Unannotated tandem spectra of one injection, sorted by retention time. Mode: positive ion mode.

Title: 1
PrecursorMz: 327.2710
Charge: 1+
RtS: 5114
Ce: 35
mz_values: [129.9965, 184.1114, 213.0331, 214.1771, 227.2413, 228.1721, 250.2454, 282.1701, 292.2092, 297.2264, 300.3362, 309.2489, 310.2468, 311.0627]
intensity_values: [3, 2, 4, 5, 3, 4, 4, 3, 4, 4, 2, 4, 100, 5]

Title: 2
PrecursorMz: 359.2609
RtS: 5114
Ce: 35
mz_values: [123.1503, 132.9968, 151.0425, 251.3041, 265.2378, 281.2910, 284.7493, 331.1951, 341.3120]
intensity_values: [3, 4, 3, 18, 7, 2, 2, 4, 100]

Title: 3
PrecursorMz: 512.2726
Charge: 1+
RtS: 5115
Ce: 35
mz_values: [261.2142, 281.2010, 354.2385, 364.7810, 382.3448, 459.6741, 467.4914, 471.1545, 476.3102, 477.2607, 480.8584, 482.3106, 494.5510, 495.4424]
intensity_values: [18, 13, 25, 15, 18, 28, 14, 23, 15, 35, 20, 18, 100, 19]

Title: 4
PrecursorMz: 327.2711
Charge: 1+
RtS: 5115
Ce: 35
mz_values: [124.9396, 174.9881, 176.9786, 182.8116, 197.1379, 215.2115, 229.2161, 250.9907, 253.0048, 255.0079, 293.2631, 297.0816, 311.2056, 312.0512]
intensity_values: [4, 5, 4, 7, 4, 5, 6, 17, 30, 8, 4, 4, 100, 4]

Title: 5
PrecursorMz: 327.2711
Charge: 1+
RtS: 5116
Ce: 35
mz_values: [128.9711, 212.9496, 214.1824, 228.0431, 249.0515, 250.1732, 251.2855, 268.2575, 282.2922, 286.8867, 292.2814, 300.2239, 310.2276, 311.2162]
intensity_values: [3, 2, 5, 4, 2, 7, 2, 2, 6, 2, 5, 3, 100, 3]

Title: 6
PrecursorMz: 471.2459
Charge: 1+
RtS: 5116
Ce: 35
mz_values: [176.9980, 209.0108, 217.8961, 255.1857, 261.0931, 283.0800, 339.1059, 366.9100, 383.2305, 413.6638, 430.0839, 446.7768, 447.4523, 453.0595]
intensity_values: [10, 8, 67, 11, 5, 5, 8, 6, 14, 8, 100, 9, 11, 17]

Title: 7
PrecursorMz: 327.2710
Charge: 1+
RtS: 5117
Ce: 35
mz_values: [142.9806, 174.9933, 183.0369, 197.0723, 214.9941, 228.9027, 250.9287, 252.9518, 255.1127, 283.2427, 293.2698, 297.3319, 311.1874, 312.1588]
intensity_values: [4, 4, 7, 4, 5, 5, 17, 30, 16, 4, 4, 6, 100, 7]

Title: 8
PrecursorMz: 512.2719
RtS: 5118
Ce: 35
mz_values: [352.4139, 382.3192, 410.0671, 424.4348, 452.3627, 458.9869, 462.9534, 466.1898, 471.1063, 476.2647, 493.4393, 494.1598, 495.1824, 509.8040]
intensity_values: [14, 18, 16, 19, 38, 29, 32, 26, 30, 32, 22, 100, 48, 13]

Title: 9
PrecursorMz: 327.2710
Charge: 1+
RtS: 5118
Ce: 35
mz_values: [111.0859, 129.0453, 214.1768, 228.1795, 249.1083, 250.2093, 282.1078, 286.8644, 292.2152, 296.9655, 300.3363, 310.1609, 311.0836]
intensity_values: [2, 3, 5, 4, 5, 8, 4, 3, 4, 2, 2, 100, 6]

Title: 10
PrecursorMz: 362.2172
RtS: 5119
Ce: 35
mz_values: [155.1329, 248.3100, 255.7229, 257.0618, 266.3260, 268.1192, 298.9404, 320.2185, 321.0547, 326.9161, 330.7402, 338.7303, 344.2429, 345.1465]
intensity_values: [16, 13, 9, 16, 11, 9, 9, 20, 11, 45, 21, 30, 100, 63]

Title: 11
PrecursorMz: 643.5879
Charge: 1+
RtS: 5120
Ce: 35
mz_values: [235.2988, 251.0993, 267.7692, 318.1447, 337.2450, 354.3214, 388.2921, 429.5284, 448.3801, 497.4309, 512.8643, 567.4174, 624.9111, 625.8494]
intensity_values: [33, 36, 28, 40, 35, 32, 34, 44, 31, 28, 100, 30, 49, 35]

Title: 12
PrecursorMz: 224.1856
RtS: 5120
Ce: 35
mz_values: [182.8617, 200.8546, 206.0163, 207.1174, 208.0517]
intensity_values: [100, 4, 3, 26, 3]

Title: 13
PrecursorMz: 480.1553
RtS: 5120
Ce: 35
mz_values: [253.2155, 279.3205, 280.0368, 307.3595, 321.2773, 392.1817, 397.4655, 402.7809, 419.3184, 421.4698, 422.3458, 461.4617, 462.5517, 470.6695]
intensity_values: [15, 18, 14, 13, 23, 12, 13, 15, 12, 23, 16, 51, 100, 24]

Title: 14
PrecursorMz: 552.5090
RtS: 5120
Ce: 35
mz_values: [251.2496, 270.2155, 278.0229, 286.1043, 299.8047, 362.4393, 450.8874, 478.4246, 492.3806, 506.6707, 516.3951, 517.3677, 534.3358, 535.3895]
intensity_values: [39, 43, 38, 38, 36, 48, 59, 54, 47, 31, 81, 42, 100, 50]

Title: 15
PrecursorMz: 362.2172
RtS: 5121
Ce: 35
mz_values: [113.0423, 127.0304, 140.8571, 178.8923, 224.9453, 257.0070, 266.8209, 268.1604, 304.0511, 326.0834, 327.1241, 334.2166, 344.2980, 345.0492]
intensity_values: [19, 22, 19, 59, 20, 39, 33, 15, 17, 65, 17, 24, 100, 64]

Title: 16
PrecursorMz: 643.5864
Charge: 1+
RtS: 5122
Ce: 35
mz_values: [269.1818, 293.1964, 337.1578, 366.9579, 368.9416, 372.2214, 377.0103, 481.4072, 509.4619, 513.4097, 525.4667, 583.5038, 597.2360, 625.6489]
intensity_values: [47, 67, 51, 42, 55, 39, 65, 53, 48, 40, 49, 55, 78, 100]

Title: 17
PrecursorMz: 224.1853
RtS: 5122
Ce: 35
mz_values: [182.8566, 207.1499, 207.9891]
intensity_values: [100, 30, 3]

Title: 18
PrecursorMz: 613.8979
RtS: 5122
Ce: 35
mz_values: [184.9418, 266.7742, 293.0887, 367.0897, 381.4377, 383.1721, 425.4117, 523.3281, 525.0356, 553.3563, 567.5657, 571.1531, 595.4276, 596.3470]
intensity_values: [39, 84, 43, 46, 46, 66, 68, 48, 48, 36, 46, 51, 61, 100]

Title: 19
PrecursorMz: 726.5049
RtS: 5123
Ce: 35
mz_values: [307.0317, 325.1672, 350.3705, 352.3339, 450.9918, 473.1159, 474.4064, 558.0974, 597.4944, 606.4041, 610.3143, 627.2108, 670.5792, 708.6472]
intensity_values: [18, 17, 21, 18, 17, 40, 42, 17, 95, 22, 22, 22, 36, 100]

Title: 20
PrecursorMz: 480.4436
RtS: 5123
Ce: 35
mz_values: [153.1336, 179.0410, 293.8298, 320.3511, 327.2844, 336.9110, 364.4229, 374.4500, 393.2257, 406.3775, 420.2562, 434.2950, 462.2596, 463.2858]
intensity_values: [11, 33, 21, 13, 20, 18, 30, 17, 19, 15, 17, 56, 100, 29]

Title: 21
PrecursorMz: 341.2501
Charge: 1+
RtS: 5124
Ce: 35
mz_values: [109.0715, 247.2811, 301.1009, 307.2786, 325.2044]
intensity_values: [3, 2, 3, 5, 100]

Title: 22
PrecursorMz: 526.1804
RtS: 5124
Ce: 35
mz_values: [283.3251, 334.9711, 339.1395, 367.7601, 407.8162, 411.3520, 473.2072, 476.9251, 480.2579, 490.3362, 494.2263, 507.5452, 508.3662, 509.1660]
intensity_values: [39, 26, 37, 29, 29, 30, 25, 29, 37, 43, 28, 100, 72, 42]

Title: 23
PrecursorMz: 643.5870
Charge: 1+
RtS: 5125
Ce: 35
mz_values: [235.1738, 327.3826, 349.1614, 404.1415, 439.4764, 452.9078, 511.2717, 555.3553, 557.0444, 593.9366, 597.5037, 598.9255, 607.3492, 625.4304]
intensity_values: [16, 14, 16, 11, 12, 18, 18, 14, 21, 11, 23, 14, 35, 100]

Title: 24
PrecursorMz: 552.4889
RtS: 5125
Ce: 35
mz_values: [255.8526, 441.9847, 461.0388, 464.2574, 465.3189, 478.3004, 492.4529, 493.4332, 508.2084, 510.9891, 515.9649, 517.2479, 534.4077, 535.3146]
intensity_values: [18, 20, 16, 25, 30, 20, 36, 19, 21, 28, 16, 29, 100, 51]

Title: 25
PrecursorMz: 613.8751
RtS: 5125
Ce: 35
mz_values: [309.1604, 323.3728, 353.4367, 365.3279, 379.1050, 421.3212, 427.4734, 481.2872, 499.1155, 553.3040, 555.6946, 577.4438, 594.9953, 596.4835]
intensity_values: [36, 34, 38, 39, 33, 41, 48, 49, 40, 58, 32, 32, 100, 65]

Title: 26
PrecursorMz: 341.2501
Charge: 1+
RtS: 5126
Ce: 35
mz_values: [121.0665, 135.0433, 149.0201, 157.0476, 172.9576, 231.0551, 245.1239, 247.2846, 305.3350, 323.2134]
intensity_values: [4, 5, 3, 2, 3, 3, 3, 8, 5, 100]

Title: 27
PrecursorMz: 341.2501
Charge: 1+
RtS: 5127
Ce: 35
mz_values: [123.0195, 247.1675, 255.1471, 301.1777, 307.2734, 325.2327]
intensity_values: [3, 2, 2, 2, 6, 100]

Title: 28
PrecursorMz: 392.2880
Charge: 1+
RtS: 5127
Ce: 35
mz_values: [148.9664, 149.9930, 167.0002, 211.0518, 260.7456, 278.9935, 279.9080, 314.6680, 343.3290, 356.7637, 360.2446, 364.1114, 374.3061, 383.4651]
intensity_values: [100, 44, 25, 9, 10, 14, 25, 15, 10, 21, 8, 19, 71, 11]

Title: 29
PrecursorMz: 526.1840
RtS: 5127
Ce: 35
mz_values: [218.9598, 336.2854, 337.3065, 372.1169, 379.4382, 382.2139, 396.3889, 451.0506, 466.3682, 490.3430, 498.5723, 507.4140, 508.7665, 509.3787]
intensity_values: [32, 60, 36, 57, 52, 43, 51, 42, 71, 60, 49, 58, 79, 100]

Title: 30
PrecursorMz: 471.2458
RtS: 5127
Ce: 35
mz_values: [176.9103, 217.8986, 247.8614, 265.2322, 357.3964, 384.3478, 397.1583, 411.4464, 415.2050, 424.9730, 429.9433, 447.2454, 447.9976, 453.3458]
intensity_values: [12, 59, 5, 3, 2, 5, 4, 3, 3, 4, 100, 11, 5, 5]

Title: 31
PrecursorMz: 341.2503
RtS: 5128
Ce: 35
mz_values: [121.1228, 135.0597, 149.1652, 156.9201, 173.1194, 183.1457, 231.2125, 245.2159, 247.2547, 305.2231, 323.2303]
intensity_values: [4, 6, 3, 2, 3, 3, 3, 3, 8, 3, 100]

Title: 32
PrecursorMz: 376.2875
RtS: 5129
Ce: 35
mz_values: [116.0070, 123.0578, 204.1774, 227.9677, 255.1639, 330.1966, 332.2686, 332.9636, 340.0117, 341.2902, 345.2051, 348.2281, 358.1205, 358.7411]
intensity_values: [9, 12, 8, 13, 13, 11, 13, 19, 9, 38, 17, 16, 100, 85]

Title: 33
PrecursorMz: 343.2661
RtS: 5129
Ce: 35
mz_values: [247.0889, 249.1146, 255.1802, 301.1970, 307.2890, 325.1622]
intensity_values: [2, 3, 3, 3, 5, 100]

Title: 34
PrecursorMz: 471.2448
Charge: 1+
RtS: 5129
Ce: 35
mz_values: [176.9358, 194.8905, 217.8777, 261.8750, 339.2994, 341.1971, 351.3308, 367.1378, 383.3541, 411.5059, 429.3693, 430.0576, 447.6780, 453.5076]
intensity_values: [11, 4, 41, 4, 5, 6, 3, 6, 9, 4, 5, 100, 15, 10]

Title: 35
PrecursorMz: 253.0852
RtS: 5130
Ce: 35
mz_values: [97.0812, 109.1179, 123.1158, 148.8954, 151.0087, 166.9231, 193.1390, 197.0497, 207.1840, 208.2476, 211.1677, 225.1752, 235.0856, 238.0443]
intensity_values: [6, 7, 8, 7, 100, 12, 25, 19, 23, 8, 24, 22, 55, 15]

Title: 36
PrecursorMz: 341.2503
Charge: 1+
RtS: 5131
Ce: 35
mz_values: [121.0803, 135.0269, 157.0406, 173.0999, 197.0112, 231.0841, 245.2522, 247.2823, 299.2401, 305.2031, 323.2051]
intensity_values: [4, 5, 3, 2, 2, 3, 2, 5, 3, 4, 100]

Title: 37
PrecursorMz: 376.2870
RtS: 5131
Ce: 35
mz_values: [109.1270, 113.0241, 208.2296, 221.1890, 245.8225, 262.2001, 317.2946, 330.0999, 339.9537, 341.2287, 345.1746, 347.3870, 358.3199, 359.1711]
intensity_values: [12, 26, 19, 12, 15, 13, 26, 32, 13, 87, 11, 26, 100, 99]

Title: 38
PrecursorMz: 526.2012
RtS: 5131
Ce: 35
mz_values: [281.2762, 294.3625, 336.3375, 410.4500, 447.3341, 463.4212, 466.3490, 466.9846, 468.2554, 477.6653, 480.1650, 491.7563, 507.3512, 508.5268]
intensity_values: [27, 35, 33, 25, 36, 23, 25, 68, 39, 35, 33, 25, 84, 100]

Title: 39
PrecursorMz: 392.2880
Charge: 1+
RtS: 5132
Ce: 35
mz_values: [123.0237, 148.9406, 150.0085, 166.8639, 279.0662, 279.8464, 294.9552, 332.2247, 346.2757, 357.0418, 360.8150, 371.4588, 374.3997, 375.2918]
intensity_values: [8, 84, 22, 10, 11, 38, 9, 9, 8, 9, 11, 13, 100, 23]

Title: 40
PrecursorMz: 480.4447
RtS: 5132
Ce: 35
mz_values: [293.3023, 322.1853, 374.6789, 382.1909, 397.1764, 406.1781, 423.4240, 434.2874, 442.0401, 443.5303, 444.4730, 461.7053, 462.4332, 463.3958]
intensity_values: [29, 12, 27, 14, 20, 37, 12, 17, 28, 13, 30, 21, 100, 67]

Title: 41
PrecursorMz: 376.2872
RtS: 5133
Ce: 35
mz_values: [113.1045, 121.0182, 164.8995, 208.8497, 255.2849, 259.1270, 263.3053, 299.1885, 316.2594, 327.3262, 330.2633, 340.9972, 344.9065, 352.7788]
intensity_values: [30, 26, 24, 19, 29, 36, 19, 54, 45, 53, 25, 100, 52, 34]

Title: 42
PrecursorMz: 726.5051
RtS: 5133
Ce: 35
mz_values: [364.3135, 425.3600, 467.3517, 471.9498, 594.5858, 597.4861, 633.6334, 647.6346, 653.7170, 655.5646, 691.3832, 705.1558, 707.8602, 708.7404]
intensity_values: [9, 10, 9, 13, 9, 100, 12, 9, 9, 9, 12, 12, 35, 51]

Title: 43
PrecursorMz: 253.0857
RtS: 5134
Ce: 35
mz_values: [95.0341, 150.9221, 154.8087, 167.1733, 177.0341, 179.0773, 195.1277, 197.1470, 207.2271, 211.1562, 217.1427, 225.1308, 235.2171, 238.1880]
intensity_values: [10, 100, 9, 22, 15, 8, 12, 48, 19, 24, 25, 22, 89, 37]

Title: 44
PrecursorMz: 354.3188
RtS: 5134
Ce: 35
mz_values: [129.0961, 278.7703, 294.7815, 313.2070, 331.1965, 336.2602, 337.2043]
intensity_values: [3, 3, 6, 100, 26, 85, 4]

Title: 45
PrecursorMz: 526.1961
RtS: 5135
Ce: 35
mz_values: [177.2010, 289.0769, 351.2637, 390.8795, 412.2974, 438.3882, 467.2913, 468.4546, 477.1154, 479.9658, 489.4938, 507.5279, 508.4050, 509.6622]
intensity_values: [31, 29, 30, 30, 47, 50, 54, 100, 54, 94, 61, 70, 85, 75]

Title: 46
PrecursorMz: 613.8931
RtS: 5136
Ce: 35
mz_values: [320.9989, 353.3400, 365.3721, 411.2669, 427.3895, 437.2495, 441.4004, 527.1045, 535.3509, 549.1871, 553.2842, 567.1937, 578.0779, 595.2855]
intensity_values: [33, 27, 29, 45, 26, 20, 27, 25, 26, 19, 45, 33, 26, 100]

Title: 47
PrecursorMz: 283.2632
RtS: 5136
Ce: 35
mz_values: [95.0117, 109.1100, 120.9578, 123.0687, 135.0652, 149.0632, 155.0598, 177.2145, 223.0880, 237.1993, 241.0778, 247.2151, 265.2251, 266.9962]
intensity_values: [22, 11, 18, 17, 17, 16, 10, 16, 13, 14, 14, 64, 100, 14]

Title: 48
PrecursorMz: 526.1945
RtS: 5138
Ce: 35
mz_values: [255.3180, 294.9401, 308.2402, 337.0773, 338.4208, 354.0978, 366.7474, 396.4772, 423.5182, 465.4152, 491.5043, 507.1926, 508.3022, 509.2957]
intensity_values: [33, 30, 34, 29, 28, 49, 34, 46, 28, 81, 44, 78, 100, 87]

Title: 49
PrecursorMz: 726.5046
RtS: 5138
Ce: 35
mz_values: [280.7975, 295.2216, 393.3748, 488.6828, 524.0493, 597.3582, 610.7050, 625.3792, 639.4290, 647.1518, 680.0522, 685.4552, 708.3336, 709.3762]
intensity_values: [20, 31, 21, 31, 28, 50, 21, 17, 18, 29, 21, 19, 52, 100]

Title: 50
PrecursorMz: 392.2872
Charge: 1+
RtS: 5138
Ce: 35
mz_values: [148.9397, 150.0556, 166.7997, 168.0604, 260.8313, 261.8416, 278.9879, 280.0374, 334.3313, 343.1309, 350.9822, 357.0055, 374.1879, 375.2963]
intensity_values: [100, 60, 32, 13, 17, 11, 18, 25, 37, 8, 12, 21, 64, 20]

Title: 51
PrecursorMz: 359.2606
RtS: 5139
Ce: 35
mz_values: [111.0895, 122.8633, 176.9413, 197.0281, 229.1885, 251.2968, 255.1729, 265.2957, 277.3218, 305.3795, 313.1752, 318.3558, 323.2427, 341.1899]
intensity_values: [3, 3, 4, 4, 4, 12, 6, 16, 3, 3, 5, 5, 7, 100]

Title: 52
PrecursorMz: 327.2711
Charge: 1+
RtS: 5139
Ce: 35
mz_values: [133.0857, 137.0277, 138.9812, 174.7946, 177.0736, 183.0293, 212.9774, 250.9462, 252.8993, 255.0572, 283.2287, 297.2960, 311.1877, 312.2886]
intensity_values: [3, 3, 3, 3, 3, 4, 3, 16, 31, 12, 3, 3, 100, 4]

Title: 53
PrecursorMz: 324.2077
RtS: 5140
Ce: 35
mz_values: [212.1570, 268.1249]
intensity_values: [3, 100]

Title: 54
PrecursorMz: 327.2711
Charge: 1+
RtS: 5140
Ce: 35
mz_values: [110.9864, 128.8696, 142.8973, 144.0085, 213.2036, 214.1933, 228.1427, 249.1529, 250.2111, 251.9953, 282.0360, 292.2484, 310.1327, 311.2079]
intensity_values: [2, 3, 3, 3, 3, 2, 4, 3, 5, 3, 3, 4, 100, 4]

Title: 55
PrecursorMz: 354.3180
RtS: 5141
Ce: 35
mz_values: [266.1515, 295.3062, 313.2216, 319.2717, 331.0807, 336.3008]
intensity_values: [2, 8, 100, 2, 30, 76]

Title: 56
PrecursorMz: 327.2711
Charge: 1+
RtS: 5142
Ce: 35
mz_values: [122.8475, 137.0644, 174.9627, 183.1457, 215.1525, 243.0001, 250.9497, 252.9653, 255.0864, 283.1721, 287.8213, 296.7830, 311.1367, 312.1119]
intensity_values: [3, 5, 6, 4, 4, 3, 18, 21, 6, 5, 3, 4, 100, 6]

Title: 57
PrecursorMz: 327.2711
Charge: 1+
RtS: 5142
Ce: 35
mz_values: [128.9322, 129.9963, 143.0266, 214.0009, 249.1121, 250.3140, 254.2448, 268.1495, 282.2884, 292.3068, 310.1017, 311.2248]
intensity_values: [2, 2, 3, 5, 3, 9, 3, 2, 2, 4, 100, 4]

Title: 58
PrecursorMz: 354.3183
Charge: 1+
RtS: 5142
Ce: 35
mz_values: [295.2179, 296.3071, 312.7201, 313.3684, 318.3884, 326.2013, 330.9752, 336.2692, 337.3999]
intensity_values: [11, 2, 18, 82, 3, 4, 49, 100, 4]

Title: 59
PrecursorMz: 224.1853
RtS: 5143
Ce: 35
mz_values: [182.8822, 200.7961, 207.0532, 208.0347]
intensity_values: [100, 4, 30, 4]

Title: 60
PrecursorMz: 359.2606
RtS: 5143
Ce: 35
mz_values: [121.1283, 196.8100, 239.0539, 247.2899, 251.2740, 255.1383, 260.1558, 265.2694, 267.0562, 271.0595, 313.1746, 323.2510, 341.1999, 342.3101]
intensity_values: [6, 3, 4, 9, 25, 4, 4, 24, 4, 4, 11, 12, 100, 10]

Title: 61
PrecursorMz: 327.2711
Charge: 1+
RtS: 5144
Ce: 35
mz_values: [131.0644, 136.9746, 174.9488, 249.1829, 251.0524, 253.0178, 255.1337, 269.0878, 283.1790, 287.9188, 297.2900, 309.3866, 311.2223, 312.1257]
intensity_values: [3, 4, 11, 4, 15, 22, 12, 3, 5, 4, 4, 6, 100, 4]

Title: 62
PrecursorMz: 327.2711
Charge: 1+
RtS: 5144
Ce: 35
mz_values: [96.9873, 110.9793, 128.9366, 143.9874, 212.1758, 213.0270, 214.2118, 228.2680, 249.1625, 250.1173, 292.3431, 310.1659, 311.0600]
intensity_values: [2, 2, 2, 2, 2, 3, 4, 4, 3, 7, 5, 100, 6]

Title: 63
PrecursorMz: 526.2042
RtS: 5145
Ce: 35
mz_values: [312.2704, 325.3615, 381.8265, 390.3345, 393.6866, 449.2313, 451.1089, 463.2949, 465.7023, 468.3046, 477.3252, 507.1924, 508.6907, 509.4570]
intensity_values: [22, 25, 25, 26, 28, 21, 60, 50, 32, 32, 33, 25, 100, 28]

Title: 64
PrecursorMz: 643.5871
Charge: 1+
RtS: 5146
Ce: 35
mz_values: [263.2233, 351.3181, 353.1339, 382.8793, 399.2834, 410.9537, 513.1608, 543.4385, 555.3063, 567.3395, 583.5499, 598.8882, 625.4120, 626.5383]
intensity_values: [22, 16, 14, 13, 18, 14, 13, 23, 27, 12, 27, 14, 100, 28]

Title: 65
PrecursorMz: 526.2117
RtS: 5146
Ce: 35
mz_values: [221.0808, 293.2386, 334.2419, 337.1304, 411.3602, 449.4009, 466.3347, 468.1502, 482.1312, 490.9200, 494.3193, 507.4057, 508.3200, 509.2370]
intensity_values: [22, 39, 22, 34, 24, 30, 39, 19, 27, 39, 19, 51, 100, 50]

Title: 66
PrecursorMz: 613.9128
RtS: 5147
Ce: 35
mz_values: [237.1461, 293.2589, 307.2089, 311.0959, 350.6676, 367.3062, 383.2213, 423.2899, 425.3149, 465.7863, 495.4428, 577.0282, 594.9207, 596.4634]
intensity_values: [34, 56, 64, 36, 44, 37, 52, 100, 37, 41, 49, 40, 56, 43]

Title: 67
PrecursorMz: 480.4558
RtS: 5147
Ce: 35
mz_values: [310.8835, 379.3068, 382.2793, 391.9824, 407.0439, 417.3266, 419.2998, 420.2689, 423.0225, 444.2059, 456.0793, 461.7831, 462.4278, 463.4040]
intensity_values: [14, 9, 19, 22, 9, 13, 10, 20, 14, 18, 24, 17, 100, 69]

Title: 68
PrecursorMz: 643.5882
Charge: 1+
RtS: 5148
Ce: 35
mz_values: [252.8831, 295.0107, 369.3314, 436.2580, 447.2700, 468.9458, 539.6878, 583.2701, 585.2957, 599.4279, 607.6909, 608.3193, 625.2073, 626.4010]
intensity_values: [16, 20, 19, 18, 22, 19, 19, 32, 23, 18, 32, 19, 100, 21]

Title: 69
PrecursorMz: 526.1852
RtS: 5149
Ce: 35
mz_values: [263.0851, 308.2417, 335.1951, 351.1115, 361.2614, 378.8581, 425.4584, 466.4734, 480.2551, 490.9515, 494.9198, 507.5326, 508.5030, 509.2991]
intensity_values: [20, 33, 29, 19, 33, 20, 35, 46, 20, 19, 20, 36, 100, 23]

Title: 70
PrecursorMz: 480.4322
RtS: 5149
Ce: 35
mz_values: [254.1202, 269.2427, 308.0769, 331.2538, 366.3343, 380.7609, 412.9377, 419.4419, 420.4706, 423.2057, 434.1772, 436.2424, 462.2639, 463.3813]
intensity_values: [12, 17, 20, 11, 16, 14, 12, 14, 34, 26, 38, 20, 100, 25]

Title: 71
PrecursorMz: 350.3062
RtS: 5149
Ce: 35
mz_values: [149.1329, 177.2226, 195.1401, 198.1218, 212.2181, 222.2003, 235.1543, 252.2141, 290.3177, 304.3176, 315.1145, 332.2990, 333.2373, 341.3432]
intensity_values: [3, 6, 3, 7, 25, 3, 6, 17, 3, 4, 23, 70, 100, 3]

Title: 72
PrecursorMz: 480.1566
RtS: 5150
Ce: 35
mz_values: [281.1331, 290.2492, 307.2886, 323.2465, 335.3871, 378.2716, 405.4904, 419.3617, 420.3753, 421.4214, 436.2941, 443.7937, 461.3163, 462.3027]
intensity_values: [28, 45, 30, 44, 49, 36, 30, 68, 43, 25, 23, 27, 100, 90]

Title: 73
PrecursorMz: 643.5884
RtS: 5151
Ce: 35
mz_values: [222.9503, 260.2510, 324.7791, 375.3712, 399.4723, 432.2154, 453.1597, 485.2190, 537.2711, 556.6081, 585.7579, 607.5151, 613.8789, 625.3251]
intensity_values: [22, 27, 32, 20, 67, 23, 21, 38, 24, 41, 27, 30, 28, 100]

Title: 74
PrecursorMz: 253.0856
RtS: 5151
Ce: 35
mz_values: [123.1259, 128.9460, 151.0282, 151.9511, 175.2139, 195.1120, 197.1205, 207.1552, 217.0435, 225.1934, 235.0699, 236.1522, 238.0472, 253.0865]
intensity_values: [12, 19, 79, 9, 11, 24, 18, 11, 40, 15, 100, 8, 11, 37]

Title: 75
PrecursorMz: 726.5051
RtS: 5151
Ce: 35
mz_values: [238.2397, 337.9843, 408.1217, 449.0753, 574.4276, 597.3826, 625.4211, 662.4319, 668.2542, 680.8771, 691.4222, 695.1156, 706.0135, 708.4437]
intensity_values: [21, 19, 25, 33, 18, 100, 15, 19, 22, 25, 23, 29, 15, 34]

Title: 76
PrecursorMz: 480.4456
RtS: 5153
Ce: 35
mz_values: [197.0947, 297.2172, 336.2804, 361.3845, 378.1955, 394.3405, 398.6912, 420.4213, 422.2915, 434.4631, 444.0279, 458.9505, 462.3844, 463.3713]
intensity_values: [13, 12, 19, 13, 20, 15, 13, 18, 12, 18, 16, 14, 100, 44]

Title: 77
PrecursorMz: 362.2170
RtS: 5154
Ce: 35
mz_values: [136.9040, 169.1651, 198.1639, 202.8482, 211.0331, 231.9068, 256.1815, 272.9774, 283.1998, 295.2837, 344.2522, 345.1450, 348.4011, 353.2675]
intensity_values: [7, 6, 6, 6, 11, 7, 11, 20, 8, 8, 100, 41, 13, 18]

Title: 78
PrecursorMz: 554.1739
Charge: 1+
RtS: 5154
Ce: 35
mz_values: [211.0095, 365.6926, 393.3991, 395.1080, 435.4404, 463.4327, 465.5028, 479.4396, 493.4960, 508.2905, 517.3015, 519.3669, 535.3555, 536.3936]
intensity_values: [27, 26, 27, 38, 36, 24, 23, 23, 91, 34, 33, 42, 100, 69]

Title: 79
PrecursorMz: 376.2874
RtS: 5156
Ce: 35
mz_values: [108.8967, 184.9946, 255.3228, 305.1244, 316.0515, 320.2214, 325.0400, 326.9145, 330.6740, 341.0594, 341.7582, 344.7486, 358.3481, 359.1523]
intensity_values: [8, 8, 10, 7, 15, 15, 7, 30, 15, 41, 11, 11, 100, 23]

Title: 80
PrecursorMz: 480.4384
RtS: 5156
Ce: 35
mz_values: [263.2445, 278.2371, 322.1133, 339.2288, 347.8868, 351.4010, 393.1312, 420.4181, 422.2880, 424.4144, 444.8769, 450.5026, 462.2541, 463.3214]
intensity_values: [13, 11, 28, 11, 12, 11, 13, 18, 20, 18, 29, 12, 100, 78]

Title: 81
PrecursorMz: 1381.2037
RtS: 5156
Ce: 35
mz_values: [489.5253, 1296.5007, 1311.9325]
intensity_values: [30, 41, 100]

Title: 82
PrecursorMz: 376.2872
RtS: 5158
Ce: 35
mz_values: [191.1939, 192.2301, 216.9151, 238.1313, 289.0974, 299.1463, 302.2353, 318.3162, 332.3573, 341.2567, 345.1510, 358.2967, 359.2504, 366.4478]
intensity_values: [17, 16, 16, 11, 15, 11, 13, 12, 12, 38, 15, 100, 29, 15]

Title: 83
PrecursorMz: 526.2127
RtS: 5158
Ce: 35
mz_values: [234.0510, 270.2026, 291.7524, 337.4133, 378.4161, 382.1075, 426.0583, 438.3333, 465.0367, 489.5152, 490.7662, 507.4404, 508.3222, 509.4478]
intensity_values: [45, 35, 23, 49, 36, 27, 30, 66, 33, 24, 37, 100, 90, 47]

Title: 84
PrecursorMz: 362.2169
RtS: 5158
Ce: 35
mz_values: [125.1677, 151.1558, 166.2127, 168.9561, 188.9263, 215.0012, 216.1311, 279.1561, 282.1920, 318.0339, 327.1145, 344.3999, 345.1029, 352.8983]
intensity_values: [9, 11, 11, 15, 12, 13, 15, 9, 13, 27, 16, 100, 37, 10]

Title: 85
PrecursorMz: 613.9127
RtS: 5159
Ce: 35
mz_values: [181.1201, 338.6846, 409.0627, 421.2593, 439.4034, 441.5188, 495.4769, 499.4193, 525.2008, 539.3989, 577.4547, 595.2010, 596.4753, 597.1821]
intensity_values: [29, 33, 52, 32, 49, 29, 48, 35, 50, 29, 60, 88, 36, 100]

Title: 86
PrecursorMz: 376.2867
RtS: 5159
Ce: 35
mz_values: [123.0738, 157.0322, 217.0820, 280.1027, 288.1808, 294.8527, 299.0933, 316.6677, 317.3199, 334.3458, 335.2698, 341.1440, 358.1778, 359.1751]
intensity_values: [12, 13, 16, 12, 13, 22, 26, 13, 16, 22, 23, 42, 100, 37]

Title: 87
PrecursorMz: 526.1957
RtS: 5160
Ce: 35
mz_values: [235.0713, 265.1342, 293.1922, 337.4116, 382.7870, 394.3307, 405.2080, 465.3623, 467.3236, 477.4532, 481.1736, 507.7561, 508.7227, 509.6508]
intensity_values: [19, 18, 19, 18, 48, 20, 44, 60, 21, 26, 46, 91, 100, 25]

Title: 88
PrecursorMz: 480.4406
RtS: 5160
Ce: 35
mz_values: [230.9264, 256.3228, 280.1747, 295.2345, 350.0319, 362.3402, 378.4012, 418.3892, 422.4877, 434.2074, 435.4384, 436.2928, 462.3519, 463.3816]
intensity_values: [11, 9, 9, 12, 12, 17, 13, 10, 12, 10, 9, 13, 100, 10]

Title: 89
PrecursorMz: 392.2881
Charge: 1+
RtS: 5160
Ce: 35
mz_values: [148.8989, 150.0316, 167.8762, 179.1978, 280.2537, 308.2830, 329.3890, 334.8821, 346.3488, 356.2662, 361.2097, 374.1821, 375.0923, 383.7599]
intensity_values: [100, 22, 15, 8, 20, 14, 10, 9, 10, 14, 11, 36, 42, 12]

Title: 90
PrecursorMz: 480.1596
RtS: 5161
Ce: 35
mz_values: [218.0065, 335.1371, 336.0583, 347.3200, 363.7469, 386.3775, 391.2678, 417.3263, 421.3955, 422.1551, 433.8612, 435.3447, 461.3523, 462.4528]
intensity_values: [28, 35, 37, 34, 56, 28, 51, 41, 41, 52, 33, 100, 83, 70]

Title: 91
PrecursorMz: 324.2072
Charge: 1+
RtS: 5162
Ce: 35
mz_values: [212.1309, 268.1764]
intensity_values: [3, 100]

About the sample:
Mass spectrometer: LTQ-FT (Thermo Fisher Scientific)
Sample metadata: blank injection
Dataset: LC-MS analysis of parsley
